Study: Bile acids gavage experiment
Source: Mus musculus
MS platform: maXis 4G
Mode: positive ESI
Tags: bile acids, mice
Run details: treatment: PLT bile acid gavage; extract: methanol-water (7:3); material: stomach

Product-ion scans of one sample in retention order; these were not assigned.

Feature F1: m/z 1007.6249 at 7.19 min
mz,intensity
104.111,6
184.075,7
341.302,14
464.312,6
482.318,32
483.324,9
506.350,5
524.367,100
525.370,34
526.298,5

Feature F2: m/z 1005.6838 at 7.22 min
mz,intensity
104.112,11
184.074,7
480.337,4
506.359,2
524.370,100
525.373,33
526.373,5
546.354,5
1003.712,2

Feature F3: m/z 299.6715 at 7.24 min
mz,intensity
86.103,13
104.110,18
149.013,14
162.950,11
172.955,18
184.075,100
185.078,12
190.959,17
216.979,40
228.979,19

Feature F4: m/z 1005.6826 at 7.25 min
mz,intensity
104.112,12
184.076,12
341.301,4
480.348,4
482.327,6
524.371,100
525.370,25
526.375,5
546.351,15
547.349,6

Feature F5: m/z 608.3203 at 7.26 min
mz,intensity
104.112,100
184.075,27
216.981,21
465.238,12
495.223,10
503.236,11
506.290,31
507.304,11
562.316,17
608.316,20

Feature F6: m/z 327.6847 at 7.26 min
mz,intensity
104.110,16
112.996,23
125.005,14
167.024,11
184.073,100
192.963,15
216.977,13
228.979,37
240.098,12
314.063,19

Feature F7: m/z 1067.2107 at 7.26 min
mz,intensity
104.113,17
487.286,4
502.337,4
519.317,4
524.373,53
525.336,5
525.381,7
526.374,3
546.353,100
547.357,29

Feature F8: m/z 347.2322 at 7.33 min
mz,intensity
131.005,60
135.122,26
149.014,100
167.023,72
223.048,62
261.221,22
303.182,68
304.186,14
317.177,66
335.186,93

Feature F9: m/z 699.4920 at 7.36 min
mz,intensity
184.073,23
346.271,100
347.233,22
347.272,28
347.732,9
349.236,7
372.240,80
372.743,41
373.241,8
375.248,21

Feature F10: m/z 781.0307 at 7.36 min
mz,intensity
184.075,100
185.079,7
375.251,14
391.218,4
428.771,89
429.273,38
429.776,15
430.279,5
466.324,5
504.273,5

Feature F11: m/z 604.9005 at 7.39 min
mz,intensity
261.223,13
294.315,13
341.304,30
342.305,22
428.771,100
429.274,46
461.230,47
479.242,58
480.248,18
545.218,12

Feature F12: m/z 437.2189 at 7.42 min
mz,intensity
266.284,15
267.275,5
284.297,5
317.179,100
318.180,15
319.192,9
335.188,88
336.193,24
337.204,7
353.198,8

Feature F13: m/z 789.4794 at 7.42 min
mz,intensity
184.075,18
317.177,86
318.181,14
335.188,100
336.190,22
391.213,97
392.217,20
437.218,31
438.220,10
438.296,5

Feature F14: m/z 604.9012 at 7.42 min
mz,intensity
104.110,9
155.013,20
262.051,8
335.192,12
341.307,100
342.309,94
375.252,13
428.770,9
461.245,13
479.244,9

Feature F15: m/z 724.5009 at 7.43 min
mz,intensity
372.241,31
372.743,15
373.243,4
375.248,100
376.252,12

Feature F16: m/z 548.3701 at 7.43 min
mz,intensity
104.111,24
184.075,55
196.113,35
317.178,21
335.189,28
372.240,100
372.743,34
373.242,12
461.261,16
487.279,25

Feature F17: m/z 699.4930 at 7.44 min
mz,intensity
184.075,10
346.270,38
347.231,32
347.272,12
347.736,12
349.229,7
372.240,100
372.742,40
373.245,10
375.247,21

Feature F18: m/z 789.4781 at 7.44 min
mz,intensity
184.074,17
317.179,71
318.178,13
335.187,100
336.193,31
353.265,4
391.212,88
392.218,26
393.219,7
437.218,42

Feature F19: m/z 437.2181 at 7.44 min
mz,intensity
161.054,3
217.067,3
225.079,4
266.284,23
317.178,93
318.178,23
335.187,100
336.191,12
353.199,8
358.198,3

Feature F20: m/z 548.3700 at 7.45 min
mz,intensity
104.110,60
184.074,100
317.181,23
335.186,23
372.242,47
461.263,60
462.268,21
487.278,50
488.278,35
546.345,32

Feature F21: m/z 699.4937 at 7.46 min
mz,intensity
184.072,24
345.236,10
346.270,100
347.172,10
347.217,63
347.274,19
349.230,29
372.244,20
372.740,16
375.248,46

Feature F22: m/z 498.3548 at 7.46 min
mz,intensity
104.112,53
167.025,16
184.074,100
316.992,11
335.000,11
335.190,31
347.235,20
355.317,14
495.242,12
496.322,17

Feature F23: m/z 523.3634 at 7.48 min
mz,intensity
104.111,37
155.012,7
184.074,100
185.077,5
258.108,4
341.303,56
342.304,5
354.297,5
421.269,6
506.360,5

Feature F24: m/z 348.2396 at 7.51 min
mz,intensity
121.107,27
131.004,24
149.014,27
167.026,25
223.048,67
237.221,24
311.187,100
311.256,26
312.190,17
329.198,70

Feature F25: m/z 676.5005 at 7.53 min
mz,intensity
348.241,47
348.743,19
349.243,5
351.249,100
352.252,12
512.372,3
512.872,2

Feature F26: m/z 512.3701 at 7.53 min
mz,intensity
112.033,9
223.048,15
230.135,66
311.188,14
329.200,10
348.241,100
348.742,37
349.245,12
367.214,7
385.224,6

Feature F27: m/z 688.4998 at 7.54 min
mz,intensity
237.221,10
348.241,42
348.742,20
357.226,22
357.730,11
358.226,18
360.241,100
360.741,47
361.243,12
385.188,12

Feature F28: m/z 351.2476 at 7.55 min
mz,intensity
107.092,24
121.103,22
135.120,22
149.015,36
167.023,55
293.183,21
311.188,100
312.191,36
329.198,55
330.202,32

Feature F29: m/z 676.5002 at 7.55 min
mz,intensity
348.240,40
348.742,16
349.243,4
351.248,100
352.252,11
512.370,2

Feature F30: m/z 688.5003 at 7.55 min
mz,intensity
237.221,13
348.240,36
348.744,16
357.226,17
358.227,11
360.242,100
360.743,43
361.244,13
363.248,12
385.190,8

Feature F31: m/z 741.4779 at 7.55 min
mz,intensity
293.177,9
311.187,100
312.192,12
329.199,72
330.203,15
343.193,9
367.213,62
385.221,13
413.217,47
414.227,16

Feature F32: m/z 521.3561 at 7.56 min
mz,intensity
104.111,23
184.074,100
193.085,6
237.219,14
241.019,8
327.160,7
341.303,6
360.240,14
385.186,13
506.360,9

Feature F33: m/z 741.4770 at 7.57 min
mz,intensity
293.174,15
311.188,100
329.196,59
330.203,14
367.217,51
368.217,13
385.224,13
413.218,58
414.214,14
478.326,10

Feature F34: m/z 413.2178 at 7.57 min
mz,intensity
131.004,8
293.176,39
294.177,6
295.204,4
311.188,100
312.192,19
313.202,4
329.197,73
330.201,14
367.218,4

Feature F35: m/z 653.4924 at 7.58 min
mz,intensity
167.023,4
321.239,5
323.149,4
325.235,100
326.234,15
351.202,4
351.249,93
352.251,16
353.255,4
651.281,5

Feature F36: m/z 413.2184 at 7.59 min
mz,intensity
109.035,4
131.008,5
233.108,4
293.174,16
311.186,100
312.190,22
329.198,62
330.202,7
343.191,6
361.212,3

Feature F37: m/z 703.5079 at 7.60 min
mz,intensity
184.075,19
351.249,21
352.252,4
375.248,100
376.252,20
377.256,4

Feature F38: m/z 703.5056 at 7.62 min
mz,intensity
184.073,25
311.258,3
351.248,26
352.253,8
373.234,2
375.248,100
376.252,23
377.255,5

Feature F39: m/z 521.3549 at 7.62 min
mz,intensity
104.112,30
184.074,100
193.088,9
237.222,10
311.259,23
312.267,10
327.162,12
383.183,10
385.187,37
387.179,10

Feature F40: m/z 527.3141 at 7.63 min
mz,intensity
104.112,25
155.014,17
167.028,11
173.020,14
184.075,100
267.261,9
311.186,11
329.193,10
341.304,82
342.306,9

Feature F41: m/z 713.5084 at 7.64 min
mz,intensity
221.123,7
311.257,10
348.236,18
348.738,8
383.182,12
385.178,10
385.249,100
385.747,45
386.251,15
387.252,6

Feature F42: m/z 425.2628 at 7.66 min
mz,intensity
85.034,100
95.089,10
121.106,7
131.003,9
144.106,20
145.102,7
149.012,14
367.194,16
368.196,13
425.262,73

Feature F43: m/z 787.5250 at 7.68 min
mz,intensity
184.074,82
385.248,19
385.755,9
386.250,8
422.257,100
422.757,38
423.264,13
423.756,11
425.262,11
784.586,10

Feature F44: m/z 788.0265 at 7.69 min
mz,intensity
184.074,100
185.076,16
367.215,7
383.162,11
387.259,18
422.256,31
422.760,10
425.270,8
784.586,7
785.603,7

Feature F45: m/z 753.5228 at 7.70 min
mz,intensity
184.075,12
221.123,3
349.229,3
351.250,7
425.265,100
426.268,32
427.269,6

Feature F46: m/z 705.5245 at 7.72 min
mz,intensity
184.073,25
337.204,2
351.248,57
352.252,19
377.264,100
378.268,23
379.276,3

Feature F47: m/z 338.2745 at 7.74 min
mz,intensity
79.059,22
81.075,29
91.059,49
93.074,37
95.090,100
105.074,32
107.090,26
109.106,38
119.089,31
133.104,23

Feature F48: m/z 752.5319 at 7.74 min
mz,intensity
374.257,8
374.757,5
377.263,28
378.265,3
397.239,4
398.255,52
398.758,24
399.258,10
401.263,100
402.266,15

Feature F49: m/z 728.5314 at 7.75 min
mz,intensity
374.256,37
374.757,17
375.258,5
377.263,100
378.267,18
551.393,3
551.896,2

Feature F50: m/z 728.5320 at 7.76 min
mz,intensity
374.256,34
374.757,16
375.258,4
377.263,100
378.267,18
551.393,3

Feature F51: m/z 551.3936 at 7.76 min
mz,intensity
167.024,16
197.119,28
243.142,36
263.235,14
337.203,34
338.208,9
374.255,100
374.759,46
375.260,20
393.230,12

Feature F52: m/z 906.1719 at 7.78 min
mz,intensity
374.255,100
374.757,43
375.259,11
375.758,3
376.253,3
551.394,64
551.895,48
552.397,17
552.899,4
553.393,2

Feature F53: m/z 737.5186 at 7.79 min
mz,intensity
263.235,20
377.263,54
378.267,100
379.270,79
380.273,25
383.242,32
383.743,13
384.238,19
386.255,25
409.199,15

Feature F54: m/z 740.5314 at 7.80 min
mz,intensity
263.236,11
374.256,31
374.757,15
383.243,23
383.746,14
384.243,15
386.256,100
386.758,46
387.260,16
411.198,10

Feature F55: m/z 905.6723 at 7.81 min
mz,intensity
374.256,100
374.758,48
375.259,13
375.759,3
376.254,2
551.395,43
551.897,32
552.399,11
552.898,3

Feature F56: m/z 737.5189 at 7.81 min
mz,intensity
263.236,26
374.255,29
377.263,56
378.267,100
379.269,88
380.272,31
383.242,33
384.242,27
386.255,88
386.758,32

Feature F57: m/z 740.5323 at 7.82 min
mz,intensity
263.235,28
337.268,14
374.256,46
383.241,41
383.745,21
384.243,24
386.255,100
386.758,55
387.262,27
411.200,22

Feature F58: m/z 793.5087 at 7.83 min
mz,intensity
184.073,14
319.189,15
337.202,100
338.206,23
355.213,13
393.228,98
394.228,21
439.236,23
440.237,11
791.524,7

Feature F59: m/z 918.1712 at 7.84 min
mz,intensity
263.235,64
337.273,24
374.258,26
383.242,100
383.746,58
384.241,70
386.257,52
409.203,29
411.204,39
563.388,38

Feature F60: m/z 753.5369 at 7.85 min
mz,intensity
184.072,19
263.236,35
374.255,22
377.266,41
397.239,28
399.261,25
401.264,100
402.268,23
733.506,58
734.509,29

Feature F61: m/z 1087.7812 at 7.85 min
mz,intensity
245.227,17
261.225,6
263.235,25
337.270,18
377.264,9
397.242,7
471.278,10
733.504,100
734.506,51
735.517,14

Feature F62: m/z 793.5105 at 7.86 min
mz,intensity
183.046,10
319.195,12
337.205,100
338.210,12
355.217,12
393.228,71
394.234,21
437.222,10
439.234,30
791.510,11

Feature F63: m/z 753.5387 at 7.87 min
mz,intensity
263.236,25
374.259,25
377.262,51
397.240,24
399.264,82
399.764,42
401.264,100
402.270,25
733.503,50
734.513,32

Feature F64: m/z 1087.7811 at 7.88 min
mz,intensity
177.168,13
261.213,10
263.235,46
264.233,11
337.270,36
377.264,19
397.239,19
733.508,100
734.498,53
735.515,17

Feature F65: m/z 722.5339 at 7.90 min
mz,intensity
184.075,10
365.268,8
366.269,13
368.256,6
369.258,3
374.252,7
374.756,4
377.263,100
378.267,32
379.267,7

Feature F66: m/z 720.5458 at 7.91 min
mz,intensity
184.076,6
365.264,14
366.266,6
366.767,4
368.260,3
374.253,8
374.751,3
377.263,100
378.267,26
379.266,4

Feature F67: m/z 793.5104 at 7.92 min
mz,intensity
184.075,16
319.193,11
337.202,100
338.207,23
355.214,15
377.257,5
393.228,63
394.233,16
439.233,31
440.236,7

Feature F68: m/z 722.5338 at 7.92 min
mz,intensity
184.076,11
365.266,14
366.261,6
367.169,5
368.258,9
374.255,8
374.756,4
377.264,100
378.265,21
379.273,13

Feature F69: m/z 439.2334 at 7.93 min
mz,intensity
98.980,5
140.149,5
183.040,7
283.263,5
319.191,29
320.188,7
337.204,100
338.204,26
339.221,5
355.209,13

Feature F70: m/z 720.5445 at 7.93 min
mz,intensity
184.072,16
363.251,6
364.279,5
365.266,7
366.271,9
367.131,6
369.143,4
374.762,5
377.264,100
378.269,12

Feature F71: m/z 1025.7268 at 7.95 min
mz,intensity
317.178,38
318.181,13
335.188,55
336.187,12
337.205,23
393.232,52
394.241,11
671.452,100
672.458,62
673.462,17

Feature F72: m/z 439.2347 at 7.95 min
mz,intensity
188.080,4
208.072,5
283.265,19
319.195,29
320.192,6
337.207,100
338.207,23
340.318,12
341.327,8
355.214,13

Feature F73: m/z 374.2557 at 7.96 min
mz,intensity
95.090,65
109.105,40
123.119,28
149.013,45
167.024,49
175.149,29
245.224,61
263.235,75
337.204,100
337.272,39

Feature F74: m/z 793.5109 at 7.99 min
mz,intensity
184.074,22
319.189,26
337.203,100
338.205,17
355.214,17
393.228,81
394.232,37
437.190,11
439.229,62
440.241,12

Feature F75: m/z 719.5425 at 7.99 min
mz,intensity
184.075,8
243.137,2
365.264,46
366.271,8
367.252,5
377.265,100
378.267,20
379.270,3

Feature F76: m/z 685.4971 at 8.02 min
mz,intensity
331.222,100
332.226,20
333.240,3
335.255,20
337.198,2
377.262,15

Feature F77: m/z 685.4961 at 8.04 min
mz,intensity
135.006,5
217.063,4
331.221,100
332.225,18
333.180,5
333.235,25
333.281,7
334.238,5
335.253,32
377.268,25

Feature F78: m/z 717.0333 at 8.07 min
mz,intensity
184.072,32
226.951,15
359.251,23
362.256,23
362.763,15
365.269,28
374.262,21
374.760,17
377.265,100
577.526,14

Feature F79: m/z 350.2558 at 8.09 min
mz,intensity
109.106,23
137.136,16
149.013,43
167.026,24
223.049,88
239.236,56
313.203,29
313.273,100
314.277,26
331.214,88

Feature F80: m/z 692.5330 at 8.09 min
mz,intensity
239.236,7
350.259,22
350.760,12
359.245,14
359.746,10
360.239,8
362.256,100
362.756,28
363.259,9
365.266,30

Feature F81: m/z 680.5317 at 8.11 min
mz,intensity
350.257,13
350.758,5
353.265,100
354.267,11

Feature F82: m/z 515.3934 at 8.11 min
mz,intensity
223.049,23
231.142,56
239.237,15
331.217,12
350.256,100
350.759,30
351.264,8
377.258,14
387.241,44
405.247,8

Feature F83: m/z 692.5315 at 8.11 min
mz,intensity
239.234,11
350.256,37
350.760,12
359.243,22
359.747,11
360.240,15
362.256,100
362.759,35
363.256,12
365.264,24

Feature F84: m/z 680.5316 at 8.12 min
mz,intensity
350.256,11
350.758,5
353.264,100
354.267,10

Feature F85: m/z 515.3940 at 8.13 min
mz,intensity
223.049,83
231.144,80
313.205,12
331.218,16
350.255,100
350.759,31
377.262,18
387.243,35
388.259,13
405.240,24

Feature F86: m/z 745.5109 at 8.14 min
mz,intensity
184.074,54
313.200,14
331.215,69
332.215,22
349.231,20
387.241,29
413.270,13
415.236,100
416.234,22
433.248,15

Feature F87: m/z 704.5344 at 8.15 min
mz,intensity
184.075,10
351.248,2
353.263,5
373.209,2
377.265,100
378.269,13

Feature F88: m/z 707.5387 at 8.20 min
mz,intensity
184.075,4
353.264,26
354.269,5
373.210,3
374.210,3
377.265,100
378.268,22
379.276,6

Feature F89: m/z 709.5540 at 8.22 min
mz,intensity
353.264,100
354.268,21
355.269,2
377.264,72
378.267,17
379.279,69
380.282,17
381.285,2

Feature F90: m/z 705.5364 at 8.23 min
mz,intensity
184.074,5
353.264,100
354.266,3
363.265,7
363.766,3
376.272,2
377.263,39
378.266,6
379.279,90
380.283,3

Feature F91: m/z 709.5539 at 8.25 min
mz,intensity
353.264,100
354.269,21
355.273,2
377.265,3
379.280,88
380.284,21
381.286,3

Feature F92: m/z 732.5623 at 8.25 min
mz,intensity
376.271,10
376.773,5
377.266,5
379.279,100
380.283,19

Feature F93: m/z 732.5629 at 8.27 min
mz,intensity
376.272,11
376.773,5
377.268,3
379.280,100
380.283,21

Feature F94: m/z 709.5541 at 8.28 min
mz,intensity
184.078,2
350.213,4
353.265,100
354.266,23
355.274,2
379.280,83
380.283,25
381.288,2

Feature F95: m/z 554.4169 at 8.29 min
mz,intensity
112.030,23
223.047,38
244.151,74
339.225,24
339.295,17
357.229,24
369.336,16
376.270,100
376.772,50
395.240,27

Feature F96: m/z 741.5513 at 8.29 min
mz,intensity
265.250,7
379.281,62
380.284,100
381.287,83
382.293,21
385.259,11
385.764,3
386.257,5
411.219,3
413.219,4

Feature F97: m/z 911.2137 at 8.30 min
mz,intensity
375.263,9
376.274,100
376.775,50
377.272,12
553.405,5
553.913,4
554.419,55
554.923,51
555.417,20
555.922,4

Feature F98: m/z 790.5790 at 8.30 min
mz,intensity
86.101,7
135.013,11
135.121,11
184.075,100
185.076,9
247.243,9
265.249,21
339.284,13
431.254,21
605.547,16

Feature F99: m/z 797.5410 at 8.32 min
mz,intensity
184.075,100
339.220,91
357.235,22
393.231,13
395.245,68
396.247,18
438.282,19
441.249,59
442.252,16
795.526,16

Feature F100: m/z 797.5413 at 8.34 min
mz,intensity
184.075,100
337.209,12
339.219,90
357.228,16
377.270,10
395.248,55
396.250,16
413.253,14
441.249,71
442.250,14
